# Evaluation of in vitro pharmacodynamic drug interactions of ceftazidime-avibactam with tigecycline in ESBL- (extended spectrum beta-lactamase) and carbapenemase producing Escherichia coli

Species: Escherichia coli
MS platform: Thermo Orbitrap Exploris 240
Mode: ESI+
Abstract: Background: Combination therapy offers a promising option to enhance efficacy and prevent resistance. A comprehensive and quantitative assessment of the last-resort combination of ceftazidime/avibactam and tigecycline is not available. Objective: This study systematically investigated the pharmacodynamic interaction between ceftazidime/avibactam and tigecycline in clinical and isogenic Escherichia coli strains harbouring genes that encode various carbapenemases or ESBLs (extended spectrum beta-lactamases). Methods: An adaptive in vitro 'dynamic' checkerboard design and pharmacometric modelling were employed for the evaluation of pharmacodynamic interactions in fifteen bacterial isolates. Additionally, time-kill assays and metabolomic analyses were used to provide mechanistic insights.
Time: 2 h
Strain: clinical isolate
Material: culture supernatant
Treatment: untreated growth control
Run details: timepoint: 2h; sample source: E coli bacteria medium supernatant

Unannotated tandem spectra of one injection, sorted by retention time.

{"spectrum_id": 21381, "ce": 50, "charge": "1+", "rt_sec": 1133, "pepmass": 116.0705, "mz_values": [70.065,116.071], "intensity_values": [1000,219]}

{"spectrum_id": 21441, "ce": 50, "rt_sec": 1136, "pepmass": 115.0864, "mz_values": [44.729,63.167,70.065,94.964,115.086], "intensity_values": [33,33,1000,52,92]}

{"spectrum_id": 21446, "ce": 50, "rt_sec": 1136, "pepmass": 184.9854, "mz_values": [53.183,82.016,101.749,120.820,148.783], "intensity_values": [742,1000,846,841,904]}

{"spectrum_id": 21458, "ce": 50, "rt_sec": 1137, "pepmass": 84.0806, "mz_values": [56.049,84.081], "intensity_values": [268,1000]}

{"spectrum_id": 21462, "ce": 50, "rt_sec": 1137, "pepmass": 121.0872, "mz_values": [62.063,74.078,104.058,121.084], "intensity_values": [127,884,469,1000]}

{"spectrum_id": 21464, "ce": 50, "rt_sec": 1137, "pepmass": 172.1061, "mz_values": [40.270,41.285,42.581,48.185,51.433,54.903,66.717,70.352,77.170,126.101,167.953], "intensity_values": [299,281,291,302,358,297,298,294,267,1000,306]}

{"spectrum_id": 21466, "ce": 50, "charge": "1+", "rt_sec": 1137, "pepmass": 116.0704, "mz_values": [70.065,116.071], "intensity_values": [1000,230]}

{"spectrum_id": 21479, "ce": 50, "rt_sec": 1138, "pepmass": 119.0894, "mz_values": [56.899,68.915,73.084,86.889,102.131,119.089], "intensity_values": [383,327,1000,427,335,411]}

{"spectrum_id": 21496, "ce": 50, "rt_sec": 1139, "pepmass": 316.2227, "mz_values": [55.045,59.224,72.081,72.511,72.978,214.744,228.414], "intensity_values": [205,265,428,210,227,206,1000]}

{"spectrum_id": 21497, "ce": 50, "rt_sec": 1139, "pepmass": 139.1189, "mz_values": [40.039,70.065,92.110,95.037,139.123], "intensity_values": [357,796,793,449,1000]}

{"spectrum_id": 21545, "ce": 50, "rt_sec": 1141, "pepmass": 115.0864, "mz_values": [48.029,55.983,70.065,73.875,115.087], "intensity_values": [36,39,1000,35,89]}

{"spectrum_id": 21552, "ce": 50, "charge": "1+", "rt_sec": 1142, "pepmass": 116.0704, "mz_values": [70.065,116.070], "intensity_values": [1000,215]}

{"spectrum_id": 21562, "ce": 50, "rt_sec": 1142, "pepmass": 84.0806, "mz_values": [56.049,84.081], "intensity_values": [280,1000]}

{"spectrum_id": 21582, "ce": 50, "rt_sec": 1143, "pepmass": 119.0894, "mz_values": [50.908,56.057,73.084], "intensity_values": [375,378,1000]}

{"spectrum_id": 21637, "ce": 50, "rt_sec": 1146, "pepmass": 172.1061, "mz_values": [42.643,46.616,47.110,52.927,102.583,121.662,126.101], "intensity_values": [385,364,367,403,401,427,1000]}

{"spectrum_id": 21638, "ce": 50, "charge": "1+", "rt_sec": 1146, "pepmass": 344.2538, "mz_values": [83.987,86.097,114.927,245.014,254.041], "intensity_values": [803,1000,784,771,793]}

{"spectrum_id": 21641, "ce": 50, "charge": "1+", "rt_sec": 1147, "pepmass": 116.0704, "mz_values": [70.065,116.071], "intensity_values": [1000,240]}

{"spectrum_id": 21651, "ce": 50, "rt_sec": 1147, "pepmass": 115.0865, "mz_values": [68.060,70.065,102.904,115.087], "intensity_values": [33,1000,34,121]}

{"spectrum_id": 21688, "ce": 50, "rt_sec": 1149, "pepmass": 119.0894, "mz_values": [43.002,49.444,55.420,73.084], "intensity_values": [364,325,358,1000]}

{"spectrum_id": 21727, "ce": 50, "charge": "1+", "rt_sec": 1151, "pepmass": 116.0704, "mz_values": [70.065,116.071], "intensity_values": [1000,228]}

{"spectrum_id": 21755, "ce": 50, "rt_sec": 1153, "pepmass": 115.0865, "mz_values": [46.150,51.178,57.130,58.738,70.065,73.654,115.087], "intensity_values": [37,37,34,36,1000,31,95]}

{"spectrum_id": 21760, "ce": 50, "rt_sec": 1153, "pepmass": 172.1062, "mz_values": [45.251,58.210,64.966,70.073,89.625,100.799,126.101], "intensity_values": [225,237,213,210,232,234,1000]}

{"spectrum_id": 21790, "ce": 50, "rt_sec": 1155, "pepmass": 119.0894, "mz_values": [73.084,83.982,85.076,95.112,104.889], "intensity_values": [1000,253,293,260,253]}

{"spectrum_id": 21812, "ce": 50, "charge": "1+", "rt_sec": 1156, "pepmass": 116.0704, "mz_values": [70.065,116.070], "intensity_values": [1000,231]}

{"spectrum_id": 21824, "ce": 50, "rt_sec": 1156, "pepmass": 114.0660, "mz_values": [44.049,68.049,114.066], "intensity_values": [1000,659,714]}

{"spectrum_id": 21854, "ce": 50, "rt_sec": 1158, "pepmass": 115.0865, "mz_values": [45.903,61.119,70.065,115.086], "intensity_values": [32,34,1000,65]}

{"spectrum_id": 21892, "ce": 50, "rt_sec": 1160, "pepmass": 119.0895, "mz_values": [49.148,52.256,73.084,102.143,103.054], "intensity_values": [444,449,1000,436,455]}

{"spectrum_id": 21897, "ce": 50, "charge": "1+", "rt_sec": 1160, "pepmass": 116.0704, "mz_values": [70.065,116.071], "intensity_values": [1000,219]}

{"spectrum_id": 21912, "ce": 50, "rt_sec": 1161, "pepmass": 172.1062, "mz_values": [50.075,66.036,81.918,84.968,111.148,126.101], "intensity_values": [373,417,351,404,377,1000]}

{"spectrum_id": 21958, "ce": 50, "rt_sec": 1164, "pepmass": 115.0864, "mz_values": [70.065,102.973,112.889,115.086], "intensity_values": [1000,47,40,86]}

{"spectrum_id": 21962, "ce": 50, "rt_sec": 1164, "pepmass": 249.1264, "mz_values": [71.935,72.081,230.736,239.001], "intensity_values": [625,1000,719,636]}

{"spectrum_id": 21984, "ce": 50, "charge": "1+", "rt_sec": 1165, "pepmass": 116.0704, "mz_values": [70.065,116.071], "intensity_values": [1000,227]}

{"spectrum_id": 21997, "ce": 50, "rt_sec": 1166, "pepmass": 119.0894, "mz_values": [40.797,43.022,52.477,54.611,55.393,57.323,73.084], "intensity_values": [438,468,559,519,531,431,1000]}

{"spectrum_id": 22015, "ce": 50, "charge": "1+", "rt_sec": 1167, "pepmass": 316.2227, "mz_values": [56.057,58.913,72.081,151.056,219.983,303.280], "intensity_values": [372,393,1000,388,453,470]}

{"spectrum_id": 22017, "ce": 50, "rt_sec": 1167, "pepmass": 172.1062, "mz_values": [57.932,126.101,140.978,146.054], "intensity_values": [303,1000,326,302]}

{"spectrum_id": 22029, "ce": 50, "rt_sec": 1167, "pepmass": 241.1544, "mz_values": [57.906,70.065,72.081,77.110,82.065,86.096,125.898,241.156], "intensity_values": [428,825,1000,374,720,812,430,520]}

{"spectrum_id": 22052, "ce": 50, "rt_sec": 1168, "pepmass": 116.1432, "mz_values": [70.065], "intensity_values": [1000]}

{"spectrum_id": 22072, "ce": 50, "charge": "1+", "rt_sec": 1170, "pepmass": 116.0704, "mz_values": [70.065,116.070], "intensity_values": [1000,234]}

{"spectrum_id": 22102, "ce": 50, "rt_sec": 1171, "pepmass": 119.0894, "mz_values": [43.081,73.084,82.474,84.182,108.502], "intensity_values": [427,1000,490,572,525]}

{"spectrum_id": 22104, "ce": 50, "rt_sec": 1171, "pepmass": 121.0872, "mz_values": [56.049,74.079,103.054,104.058,121.084], "intensity_values": [136,550,177,491,1000]}
